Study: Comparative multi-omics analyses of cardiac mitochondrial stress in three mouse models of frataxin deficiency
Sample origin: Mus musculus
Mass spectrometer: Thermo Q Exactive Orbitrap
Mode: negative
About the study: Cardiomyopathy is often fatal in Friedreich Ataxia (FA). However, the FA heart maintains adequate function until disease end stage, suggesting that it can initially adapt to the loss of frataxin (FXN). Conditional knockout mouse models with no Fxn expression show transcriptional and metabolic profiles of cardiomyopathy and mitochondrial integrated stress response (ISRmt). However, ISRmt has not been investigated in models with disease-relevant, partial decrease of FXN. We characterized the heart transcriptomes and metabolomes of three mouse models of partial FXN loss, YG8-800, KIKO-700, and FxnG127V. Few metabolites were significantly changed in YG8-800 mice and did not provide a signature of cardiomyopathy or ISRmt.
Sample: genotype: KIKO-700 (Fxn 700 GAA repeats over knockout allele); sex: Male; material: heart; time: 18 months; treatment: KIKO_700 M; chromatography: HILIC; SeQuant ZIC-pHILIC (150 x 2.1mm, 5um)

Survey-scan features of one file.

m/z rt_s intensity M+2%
154.025 765 3.3e4 -
128.040 765 3.2e4 -
902.764 765 2.7e4 -
632.781 765 2.4e4 -
198.959 765 2.3e4 -
151.026 765 2.2e4 -
327.114 765 2.2e4 -
330.879 765 2.1e4 -
188.056 765 2.1e4 -
182.009 765 2.0e4 -
113.989 765 1.8e4 -
131.054 765 1.6e4 -
165.067 766 3.2e4 -
150.042 766 2.8e4 -
826.770 766 2.4e4 -
162.077 766 2.3e4 -
139.023 766 2.2e4 -
127.998 766 1.7e4 -
195.041 766 1.6e4 -
706.812 768 5.9e4 -
289.115 768 4.2e4 -
412.870 768 4.2e4 -
728.794 768 3.9e4 -
155.035 768 3.6e4 -
478.921 768 2.7e4 -
149.035 768 2.1e4 -
132.038 768 2.0e4 -
175.025 768 1.8e4 -
119.976 768 1.7e4 -
157.025 768 1.6e4 -
171.030 768 1.4e4 -
454.976 769 8.2e4 -
137.940 769 6.3e4 -
168.030 769 4.1e4 -
122.976 769 2.1e4 -
204.030 769 1.8e4 -
359.004 769 1.8e4 -
83.014 769 1.3e4 -
476.958 770 4.9e4 -
138.031 770 4.6e4 -
432.856 770 2.5e4 -
111.045 770 2.2e4 -
428.856 770 1.8e4 -
128.018 770 1.7e4 -
177.047 770 1.7e4 -
153.056 770 1.7e4 -
121.004 770 1.6e4 -
630.818 772 6.9e4 -
194.900 772 4.9e4 -
574.935 772 4.0e4 -
150.001 772 3.6e4 -
100.961 772 2.8e4 -
87.045 772 2.2e4 -
646.783 772 1.6e4 -
181.051 772 1.5e4 -
160.025 772 1.5e4 -
178.884 773 5.9e4 -
414.858 773 3.7e4 -
154.025 773 3.7e4 -
552.953 773 2.3e4 -
119.039 773 1.8e4 -
144.981 773 1.6e4 -
112.056 773 1.4e4 -
109.007 773 1.3e4 -
197.895 774 9.8e4 -
629.134 774 6.0e4 -
170.997 774 3.2e4 -
121.041 774 2.5e4 -
378.981 774 2.0e4 -
387.010 775 6.7e4 -
137.987 775 5.5e4 -
163.061 775 1.8e4 -
289.033 777 1.3e5 -
250.003 777 5.0e4 -
198.893 777 2.1e4 -
164.994 777 1.8e4 -
221.984 777 1.8e4 -
97.041 777 1.3e4 -
192.103 777 1.3e4 -
127.076 777 1.3e4 -
267.029 777 1.3e4 -
127.034 778 2.1e4 -
119.039 778 1.8e4 -
188.035 778 1.7e4 -
163.025 779 1.0e5 -
127.004 779 6.2e4 -
222.008 779 2.2e4 -
114.002 779 2.1e4 -
169.098 779 1.8e4 -
428.846 779 1.8e4 -
436.840 779 1.7e4 -
352.890 779 1.6e4 -
750.776 779 1.6e4 -
129.032 779 1.3e4 -
254.913 781 1.3e5 -
145.014 781 1.2e5 -
314.019 781 3.9e4 -
554.824 781 3.7e4 -
240.018 781 3.4e4 -
236.903 781 2.3e4 -
330.870 781 2.2e4 -
304.991 781 2.1e4 -
109.008 781 1.4e4 -
210.008 782 2.9e4 -
177.048 782 2.0e4 -
117.075 782 1.9e4 -
155.010 782 1.8e4 -
187.072 782 1.2e4 -
532.842 783 9.7e4 -
425.081 783 5.1e4 -
128.031 783 2.7e4 -
454.838 783 2.0e4 -
276.936 783 1.8e4 -
197.045 783 1.4e4 -
119.031 783 1.3e4 -
434.864 785 1.1e5 -
198.918 785 9.1e4 -
652.800 785 2.9e4 -
548.807 785 1.8e4 -
152.072 785 1.4e4 -
112.047 785 1.2e4 -
336.887 786 1.1e5 -
686.122 786 6.4e4 -
298.931 786 5.3e4 -
254.959 786 4.3e4 -
456.846 786 3.2e4 -
128.030 786 3.1e4 -
253.093 786 2.0e4 -
434.851 786 1.9e4 -
534.818 786 1.8e4 -
112.015 787 4.5e4 -
194.046 787 2.5e4 -
112.987 787 1.6e4 -
133.006 789 1.1e5 -
342.557 789 6.4e4 -
154.051 789 6.0e4 -
169.087 789 2.5e4 -
118.005 789 1.8e4 -
137.043 789 1.2e4 -
132.973 790 1.2e5 -
135.031 790 5.9e4 -
238.976 790 4.7e4 -
372.932 790 4.7e4 -
470.909 790 3.2e4 -
136.022 790 2.9e4 -
687.125 790 1.9e4 -
256.236 790 1.8e4 -
185.045 790 1.5e4 -
128.073 790 1.5e4 -
170.082 790 1.3e4 -
350.950 791 7.2e4 -
133.004 791 4.4e4 -
94.981 791 3.4e4 -
201.136 791 2.4e4 -
309.995 791 1.8e4 -
289.018 793 7.6e4 -
290.981 793 3.5e4 -
129.092 793 2.6e4 -
352.926 793 1.8e4 -
138.028 793 1.7e4 -
350.939 793 1.2e4 -
215.017 794 3.4e4 -
268.916 794 3.4e4 -
558.004 794 2.8e4 -
133.225 794 2.7e4 -
132.805 794 2.7e4 -
677.962 794 2.4e4 -
113.989 794 2.3e4 -
267.036 794 2.0e4 -
116.043 794 1.8e4 -
149.988 795 2.6e4 -
236.999 795 2.1e4 -
161.006 795 1.9e4 -
215.005 795 1.5e4 -
460.028 796 1.3e5 -
386.969 796 5.9e4 -
232.939 796 4.8e4 -
266.968 796 2.9e4 -
163.004 796 2.6e4 -
153.067 796 2.0e4 -
154.996 796 1.9e4 -
196.025 796 1.7e4 -
195.041 796 1.5e4 -
132.974 798 1.4e5 -
579.986 798 5.7e4 -
482.009 798 5.0e4 -
535.037 798 4.1e4 -
175.025 798 3.3e4 -
123.045 798 2.8e4 -
115.007 798 2.6e4 -
121.039 798 2.3e4 -
133.035 798 2.2e4 -
159.102 798 2.1e4 -
89.002 798 1.8e4 -
157.087 799 5.8e4 -
133.025 799 3.1e4 -
146.013 799 2.9e4 -
128.030 799 2.8e4 -
133.029 799 2.5e4 -
111.028 799 2.3e4 -
98.036 799 1.9e4 -
199.097 799 1.5e4 -
384.033 800 4.1e4 -
615.085 800 4.0e4 -
303.012 800 3.4e4 -
725.107 800 2.1e4 -
166.054 800 2.0e4 -
105.038 800 1.9e4 -
156.001 800 1.9e4 -
338.988 800 1.6e4 -
197.057 800 1.5e4 -
622.080 802 4.5e4 -
393.044 802 4.3e4 -
349.022 802 3.7e4 -
587.029 802 2.5e4 -
129.970 802 1.8e4 -
161.010 802 1.7e4 -
685.006 803 3.6e4 -
89.047 803 1.7e4 -
199.001 803 1.6e4 -
782.982 803 1.3e4 -
182.997 804 1.3e5 -
536.068 804 4.1e4 -
454.977 804 4.0e4 -
150.001 804 3.0e4 -
236.988 804 2.5e4 -
140.072 804 1.6e4 -
185.057 804 1.5e4 -
109.008 804 1.4e4 -
144.981 804 1.4e4 -
154.993 804 1.3e4 -
472.062 805 2.5e4 -
212.980 805 2.3e4 -
163.051 805 2.0e4 -
125.900 805 1.7e4 -
256.236 805 1.5e4 -
128.072 805 1.4e4 -
378.981 807 9.0e4 -
519.052 807 8.8e4 -
358.948 807 4.3e4 -
341.025 807 4.1e4 -
574.936 807 3.0e4 -
429.020 807 1.9e4 -
334.879 807 1.9e4 -
171.030 807 1.3e4 -
196.951 807 1.3e4 -
120.045 807 1.3e4 -
476.958 808 6.2e4 -
314.019 808 4.3e4 -
498.941 808 2.4e4 -
596.918 808 2.0e4 -
131.054 808 1.6e4 -
281.004 808 1.4e4 -
274.872 809 2.5e4 -
467.044 809 2.0e4 -
206.046 809 1.4e4 -
165.019 811 8.8e4 -
296.008 811 4.2e4 -
154.026 811 3.4e4 -
349.054 811 2.2e4 -
416.966 811 1.7e4 -
164.994 811 1.7e4 -
377.012 811 1.5e4 -
136.991 811 1.4e4 -
221.984 811 1.3e4 -
177.004 811 1.2e4 -
205.025 811 1.2e4 -
742.068 812 5.3e4 -
154.928 812 3.8e4 -
180.041 812 1.6e4 -
110.044 812 1.5e4 -
178.884 812 1.3e4 -
358.869 815 1.6e4 -
485.097 816 2.5e4 -
456.847 816 1.7e4 -
434.851 816 1.6e4 -
132.982 816 1.5e4 -
272.883 816 1.4e4 -
554.823 816 1.2e4 -
205.072 816 1.2e4 -
298.931 817 6.1e4 -
423.022 817 5.9e4 -
326.973 817 3.6e4 -
238.003 817 3.2e4 -
128.031 817 2.3e4 -
181.947 817 2.2e4 -
564.063 817 1.9e4 -
402.995 817 1.9e4 -
743.071 817 1.9e4 -
173.009 817 1.6e4 -
318.094 817 1.4e4 -
306.940 819 6.8e4 -
228.996 819 4.1e4 -
348.955 819 1.5e4 -
238.910 819 1.5e4 -
109.008 819 1.5e4 -
159.965 819 1.5e4 -
276.937 819 1.4e4 -
195.906 820 1.5e4 -
152.986 821 1.3e5 -
180.030 821 3.2e4 -
128.031 821 2.8e4 -
661.072 821 1.8e4 -
117.023 821 1.5e4 -
175.036 821 1.4e4 -
148.023 821 1.3e4 -
261.073 823 3.5e4 -
185.045 823 1.3e4 -
392.077 823 1.3e4 -
338.066 824 9.2e4 -
288.084 824 3.9e4 -
280.013 824 2.5e4 -
139.999 824 2.1e4 -
192.103 824 1.3e4 -
173.118 824 1.2e4 -
243.062 825 3.0e4 -
135.035 825 2.4e4 -
263.475 825 2.1e4 -
143.054 825 1.5e4 -
112.012 825 1.2e4 -
505.988 827 7.2e4 -
171.030 827 1.6e4 -
272.000 828 2.8e4 -
851.061 828 1.8e4 -
168.041 828 1.2e4 -
143.046 829 2.4e4 -
192.030 829 2.3e4 -
117.016 829 1.6e4 -
200.056 829 1.2e4 -
181.014 829 1.2e4 -
282.029 831 5.0e4 -
247.166 831 2.6e4 -
286.033 831 2.5e4 -
119.031 831 1.7e4 -
733.079 831 1.7e4 -
121.004 831 1.5e4 -
159.041 831 1.4e4 -
807.097 831 1.4e4 -
506.990 831 1.3e4 -
709.121 832 1.3e5 13
306.067 832 1.2e5 -
156.005 832 5.5e4 -
655.109 832 4.8e4 -
829.079 832 3.3e4 -
192.023 832 2.8e4 -
229.046 832 1.9e4 -
144.045 832 1.7e4 -
747.069 832 1.6e4 -
92.034 832 1.5e4 -
127.076 832 1.5e4 -
304.079 832 1.4e4 -
100.012 832 1.2e4 -
731.103 833 9.3e4 -
190.036 833 5.4e4 -
247.057 833 5.0e4 -
753.085 833 4.5e4 -
649.092 833 2.0e4 -
192.991 833 1.5e4 -
144.981 833 1.5e4 -
195.992 834 1.1e5 -
150.001 834 3.2e4 -
152.002 834 3.1e4 -
176.057 834 1.3e4 -
132.057 834 1.3e4 -
128.040 836 2.5e4 -
168.005 836 2.0e4 -
219.051 836 1.8e4 -
181.050 836 1.7e4 -
117.023 836 1.7e4 -
125.900 836 1.5e4 -
185.057 836 1.4e4 -
154.034 836 1.2e4 -
112.988 837 1.8e4 -
775.067 837 1.5e4 -
165.040 838 6.7e4 -
99.028 838 1.2e4 -
554.123 840 2.0e4 -
172.958 840 1.6e4 -
209.030 841 1.4e5 -
154.975 841 7.4e4 -
292.915 841 1.5e4 -
149.009 841 1.2e4 -
236.023 842 5.1e4 -
602.090 842 2.6e4 -
300.542 842 1.7e4 -
149.989 842 1.7e4 -
197.057 842 1.2e4 -
184.985 844 9.1e4 -
118.998 844 5.8e4 -
299.006 844 2.5e4 -
238.981 844 2.2e4 -
403.555 844 1.9e4 -
260.963 844 1.4e4 -
303.083 845 4.4e4 -
313.004 845 4.2e4 -
133.041 846 2.2e4 -
275.088 846 1.8e4 -
138.028 846 1.8e4 -
401.060 846 1.4e4 -
172.025 846 1.4e4 -
